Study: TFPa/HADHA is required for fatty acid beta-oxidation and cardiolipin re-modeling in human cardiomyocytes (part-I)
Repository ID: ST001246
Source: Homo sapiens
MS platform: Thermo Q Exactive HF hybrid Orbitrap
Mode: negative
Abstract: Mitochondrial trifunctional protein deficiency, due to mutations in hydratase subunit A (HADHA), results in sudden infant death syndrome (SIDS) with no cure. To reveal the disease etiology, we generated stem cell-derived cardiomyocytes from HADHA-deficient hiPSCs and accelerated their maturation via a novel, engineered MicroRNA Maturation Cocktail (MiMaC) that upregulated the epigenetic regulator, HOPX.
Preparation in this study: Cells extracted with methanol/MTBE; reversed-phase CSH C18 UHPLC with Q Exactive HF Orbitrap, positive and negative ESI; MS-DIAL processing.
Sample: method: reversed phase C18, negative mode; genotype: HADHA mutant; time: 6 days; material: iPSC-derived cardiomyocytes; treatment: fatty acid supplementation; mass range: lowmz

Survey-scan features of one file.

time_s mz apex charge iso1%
1 123.901 8.4e5 - -
2 134.864 7.8e5 - -
2 125.899 3.2e5 - -
3 187.860 4.1e5 - -
3 189.857 2.3e5 - -
3 186.883 1.4e5 - -
3 184.886 2.3e5 - -
4 134.893 4.2e5 - -
4 233.979 1.5e5 - -
4 174.969 1.4e5 - -
4 231.978 1.1e5 - -
5 255.822 3.8e5 - -
5 257.819 3.4e5 - -
5 218.959 3.3e5 - -
5 195.810 1.6e5 - -
5 494.106 1.3e5 - -
5 492.109 1.3e5 - -
5 259.816 1.1e5 - -
5 136.891 5.3e5 - -
5 118.923 4.5e5 - -
5 115.919 4.0e5 - -
5 135.894 2.1e5 - -
5 197.807 1.7e5 - -
5 144.922 1.7e5 - -
5 177.844 1.4e5 - -
5 179.841 1.2e5 - -
5 117.927 4.2e5 - -
5 141.000 4.0e5 - -
5 171.910 2.4e5 - -
5 194.905 1.9e5 - -
6 144.915 2.4e5 - -
6 212.928 1.5e5 - -
6 215.896 1.2e5 - -
6 153.868 1.5e5 - -
6 201.906 1.3e5 - -
6 159.938 1.2e5 - -
7 135.901 1.8e5 - -
7 208.354 1.2e5 - -
9 130.040 4.1e5 - -
9 141.000 4.0e5 - -
9 212.015 5.2e5 - -
10 116.933 5.8e5 - -
13 212.098 1.2e5 - -
13 378.276 1.2e5 - -
14 212.056 1.9e5 - -
14 119.946 4.6e5 - -
15 127.000 6.2e5 1 5
15 122.035 2.2e5 - -
16 284.991 1.2e5 - -
17 127.000 6.7e5 - -
17 106.040 5.8e5 - -
17 120.055 4.4e5 1 6
17 130.040 4.4e5 - -
17 133.040 1.2e5 - -
17 181.009 1.2e5 - -
18 118.968 1.2e5 - -
21 122.035 2.5e5 - -
21 259.816 5.3e5 - -
21 177.844 5.0e5 - -
21 128.034 4.2e5 - -
21 494.106 2.6e5 - -
22 179.840 8.2e5 - -
22 346.187 8.2e5 - -
22 212.132 7.0e5 - -
22 171.946 6.0e5 - -
22 196.811 4.8e5 - -
22 269.030 4.4e5 - -
22 152.883 4.3e5 - -
22 150.886 4.1e5 - -
22 176.836 3.3e5 - -
22 157.862 3.2e5 - -
22 156.865 2.5e5 - -
22 215.067 2.2e5 - -
22 213.889 2.2e5 - -
22 194.905 2.0e5 - -
22 141.867 1.8e5 - -
22 182.861 1.6e5 - -
22 239.059 1.5e5 - -
22 286.166 9.2e5 - -
22 260.150 9.2e5 - -
22 288.182 8.6e5 - -
22 372.203 8.2e5 - -
22 187.860 8.0e5 - -
22 312.182 7.4e5 - -
22 338.197 7.0e5 - -
22 154.868 6.7e5 - -
22 152.871 6.5e5 - -
22 132.899 6.5e5 - -
22 396.216 5.8e5 - -
22 419.204 5.8e5 - -
22 392.185 5.1e5 - -
22 394.201 5.1e5 - -
22 189.857 4.2e5 - -
22 344.208 3.7e5 - -
22 180.859 3.5e5 - -
22 411.008 3.5e5 - -
22 174.040 3.5e5 - -
22 374.183 3.4e5 - -
22 160.061 3.2e5 - -
22 178.858 3.1e5 - -
22 350.174 3.0e5 - -
22 177.859 2.7e5 - -
22 125.872 2.2e5 - -
22 394.263 2.0e5 - -
22 460.165 1.8e5 - -
22 203.056 1.3e5 - -
22 183.847 9.2e5 - -
22 258.982 6.0e5 - -
22 132.019 5.8e5 - -
22 137.891 4.5e5 - -
22 157.900 3.3e5 - -
22 115.002 3.2e5 - -
22 178.871 3.1e5 - -
22 258.171 2.7e5 - -
22 133.991 2.6e5 - -
22 371.063 2.2e5 - -
22 178.880 2.1e5 - -
22 244.155 1.7e5 - -
23 172.991 8.9e5 - -
23 230.997 8.3e5 - -
23 388.271 6.0e5 1 31
23 344.244 5.8e5 - -
23 289.102 5.4e5 - -
23 146.907 3.7e5 - -
23 386.255 3.5e5 - -
23 197.031 3.5e5 - -
23 115.039 3.4e5 - -
23 129.055 3.1e5 - -
23 145.086 2.8e5 - -
23 143.070 2.8e5 - -
23 340.213 2.3e5 - -
23 148.905 1.6e5 - -
23 185.081 1.5e5 - -
23 382.991 1.4e5 - -
23 297.080 8.8e5 - -
23 390.159 4.7e5 - -
23 545.182 4.6e5 - -
23 543.166 4.6e5 - -
23 372.239 4.4e5 - -
23 296.083 2.5e5 - -
23 273.171 1.4e5 - -
24 426.968 7.8e5 - -
24 276.077 6.8e5 - -
24 340.080 6.3e5 - -
24 186.113 3.9e5 - -
24 160.935 3.2e5 - -
24 142.040 2.4e5 - -
24 156.056 1.9e5 - -
24 117.018 9.3e5 - -
24 243.062 8.7e5 - -
24 151.025 8.1e5 - -
24 106.040 6.6e5 - -
24 275.054 6.4e5 - -
24 120.056 5.7e5 - -
24 217.048 5.2e5 - -
24 214.081 5.1e5 - -
24 109.039 4.7e5 - -
24 214.144 4.7e5 - -
24 149.044 4.5e5 - -
24 316.116 4.0e5 - -
24 242.044 3.6e5 - -
24 157.036 3.5e5 - -
24 165.018 3.2e5 - -
24 256.059 2.6e5 - -
24 157.051 2.6e5 - -
24 159.102 2.5e5 - -
24 115.020 2.3e5 - -
24 117.045 2.2e5 - -
24 301.202 1.7e5 - -
24 205.052 6.7e5 - -
24 173.081 6.3e5 - -
24 131.034 6.0e5 - -
24 131.045 4.3e5 - -
24 463.328 3.4e5 - -
24 262.070 3.0e5 - -
24 211.082 2.8e5 - -
24 125.023 2.7e5 - -
24 111.019 2.6e5 - -
25 181.071 8.8e5 - -
25 234.975 8.0e5 - -
25 171.027 7.9e5 - -
25 230.047 7.4e5 - -
25 280.078 5.8e5 - -
25 228.160 5.7e5 - -
25 201.025 5.5e5 - -
25 358.151 5.1e5 - -
25 213.049 4.5e5 - -
25 156.027 4.1e5 - -
25 158.938 3.9e5 - -
25 138.055 3.4e5 - -
25 151.060 2.4e5 - -
25 165.077 4.5e5 - -
25 374.969 2.6e5 - -
25 173.117 1.3e5 - -
26 115.919 3.3e5 - -
26 413.003 1.7e5 - -
26 166.050 8.1e5 - -
26 130.943 7.5e5 - -
26 142.974 7.1e5 - -
26 238.994 5.2e5 - -
26 113.023 4.9e5 - -
26 345.016 4.3e5 - -
26 255.010 3.8e5 - -
26 122.035 3.7e5 - -
26 181.009 3.7e5 - -
26 263.012 3.5e5 - -
26 216.030 2.8e5 - -
26 118.003 2.4e5 - -
26 258.080 2.2e5 - -
26 299.186 2.2e5 - -
26 331.000 2.0e5 - -
26 138.993 1.8e5 - -
26 131.943 1.7e5 - -
26 143.083 1.6e5 - -
27 114.935 8.5e5 - -
27 259.097 7.6e5 1 21
27 246.075 6.4e5 - -
27 244.064 4.7e5 - -
27 134.046 4.5e5 - -
27 232.059 3.9e5 - -
27 101.933 3.6e5 - -
27 119.024 3.3e5 - -
27 121.040 2.3e5 - -
27 198.059 2.2e5 - -
27 233.002 2.0e5 - -
27 333.092 1.9e5 - -
27 297.134 1.8e5 - -
27 248.997 1.5e5 - -
27 123.044 4.7e5 - -
27 159.055 4.4e5 - -
27 365.139 3.4e5 - -
27 174.055 3.3e5 - -
27 135.044 3.0e5 - -
27 146.024 2.3e5 - -
27 153.055 2.3e5 - -
27 136.050 2.1e5 - -
27 173.071 1.8e5 - -
27 172.039 1.8e5 - -
27 115.075 1.8e5 - -
27 147.044 1.5e5 - -
27 199.133 1.4e5 - -
27 123.019 1.3e5 - -
27 212.130 6.2e5 - -
27 151.039 3.2e5 - -
27 395.150 2.0e5 - -
27 197.071 1.8e5 - -
27 221.118 1.7e5 - -
27 342.088 1.4e5 - -
27 152.045 1.4e5 - -
27 128.958 1.2e5 - -
27 125.034 1.1e5 - -
28 131.060 8.5e5 - -
28 163.033 8.0e5 - -
28 144.044 3.0e5 - -
28 335.129 2.9e5 1 18
28 138.018 2.9e5 - -
28 159.067 2.2e5 - -
28 110.035 1.5e5 - -
28 158.035 1.3e5 - -
28 120.019 1.1e5 - -
28 189.041 1.1e5 - -
28 129.975 3.1e5 - -
28 378.276 1.7e5 - -
28 203.057 1.3e5 - -
28 261.979 1.2e5 - -
29 138.019 8.2e5 - -
29 164.046 5.0e5 - -
29 270.208 2.4e5 - -
29 165.040 1.7e5 - -
29 133.040 1.6e5 - -
29 426.982 1.3e5 - -
29 155.070 1.2e5 - -
29 213.149 1.2e5 - -
29 166.978 2.6e5 - -
29 145.051 2.3e5 - -
29 469.365 1.9e5 - -
29 254.912 1.7e5 - -
29 250.956 1.7e5 - -
29 138.030 1.5e5 - -
29 133.051 1.4e5 - -
30 150.001 4.4e5 - -
30 212.059 3.3e5 - -
30 169.086 1.6e5 - -
30 116.927 8.3e5 - -
30 239.129 6.9e5 - -
30 199.076 2.7e5 - -
30 195.139 1.4e5 - -
30 135.019 1.2e5 - -
30 215.898 1.1e5 - -
31 250.048 2.7e5 - -
31 417.156 1.9e5 - -
31 116.933 1.6e5 - -
31 208.352 1.1e5 - -
31 212.925 1.1e5 - -
31 143.107 3.6e5 - -
31 152.034 1.7e5 - -
32 194.905 1.4e5 - -
32 365.118 1.4e5 - -
32 171.946 1.3e5 - -
32 402.261 4.8e5 - -
32 375.242 2.6e5 - -
33 143.990 2.7e5 - -
33 185.111 2.7e5 - -
33 212.093 1.9e5 - -
33 369.241 1.1e5 - -
34 116.971 2.7e5 - -
34 214.686 1.5e5 - -
34 178.061 2.0e5 - -
34 367.213 1.3e5 - -
34 241.181 1.3e5 - -
35 212.021 5.3e5 - -
35 143.915 4.5e5 - -
35 119.946 4.1e5 - -
35 381.228 2.9e5 1 31
35 121.943 1.5e5 - -
35 394.263 1.4e5 - -
35 273.092 4.0e5 1 21
35 370.260 1.6e5 - -
35 144.019 1.2e5 - -
36 223.028 2.4e5 - -
36 367.244 2.1e5 - -
36 239.059 7.9e5 - -
36 114.933 1.3e5 - -
36 156.980 1.1e5 - -
37 212.017 7.2e5 - -
37 117.927 3.6e5 - -
37 142.040 2.2e5 - -
37 136.891 1.8e5 - -
37 299.006 1.5e5 - -
37 188.971 1.5e5 - -
37 284.990 1.4e5 - -
37 106.040 5.7e5 - -
37 102.555 2.9e5 - -
37 173.104 2.2e5 - -
37 372.275 2.1e5 - -
37 809.520 1.9e5 - -
38 108.569 8.6e5 - -
38 289.179 8.3e5 - -
38 492.181 7.3e5 - -
38 105.062 6.8e5 - -
38 459.261 6.4e5 - -
38 358.213 4.6e5 - -
38 108.817 4.2e5 - -
38 243.196 3.6e5 - -
38 293.176 3.2e5 - -
38 105.065 2.6e5 - -
38 108.819 2.1e5 - -
38 105.313 1.5e5 - -
38 417.251 1.2e5 - -
38 141.013 1.2e5 - -
38 212.133 5.7e5 - -
38 141.000 5.0e5 - -
38 202.987 4.3e5 - -
38 181.009 1.7e5 - -
38 214.064 1.4e5 - -
38 396.227 1.3e5 - -
38 134.893 5.7e5 - -
39 534.228 7.9e5 1 27
39 493.183 2.0e5 - -
39 192.958 1.4e5 - -
39 197.154 1.3e5 - -
40 473.218 3.2e5 1 30
40 365.118 1.6e5 - -
40 686.421 2.2e5 - -
41 279.164 4.0e5 - -
41 396.146 2.0e5 - -
41 393.172 1.7e5 - -
41 369.127 1.4e5 - -
41 225.186 1.6e5 - -
42 122.035 2.5e5 - -
42 233.103 1.2e5 - -
42 374.291 4.7e5 - -
42 141.000 4.7e5 - -
42 397.235 1.6e5 - -
43 116.933 1.5e5 - -
43 197.097 7.8e5 - -
43 225.149 3.4e5 - -
43 295.228 2.6e5 - -
43 410.162 2.6e5 - -
43 160.841 2.3e5 - -
43 162.838 1.8e5 - -
44 185.154 9.2e5 - -
44 100.932 8.2e5 - -
44 271.228 7.2e5 1 20
44 313.079 6.9e5 - -
44 143.915 6.3e5 - -
44 212.129 6.1e5 - -
44 340.249 5.5e5 - -
44 356.281 3.1e5 - -
44 297.244 1.9e5 - -
44 136.891 1.7e5 - -
44 134.071 1.3e5 - -
44 121.040 2.1e5 - -
44 205.123 2.0e5 - -
44 223.170 1.4e5 - -
44 369.241 1.2e5 - -
44 431.193 1.2e5 - -
45 139.039 3.7e5 - -
45 121.943 2.0e5 - -
45 106.040 5.8e5 1 4
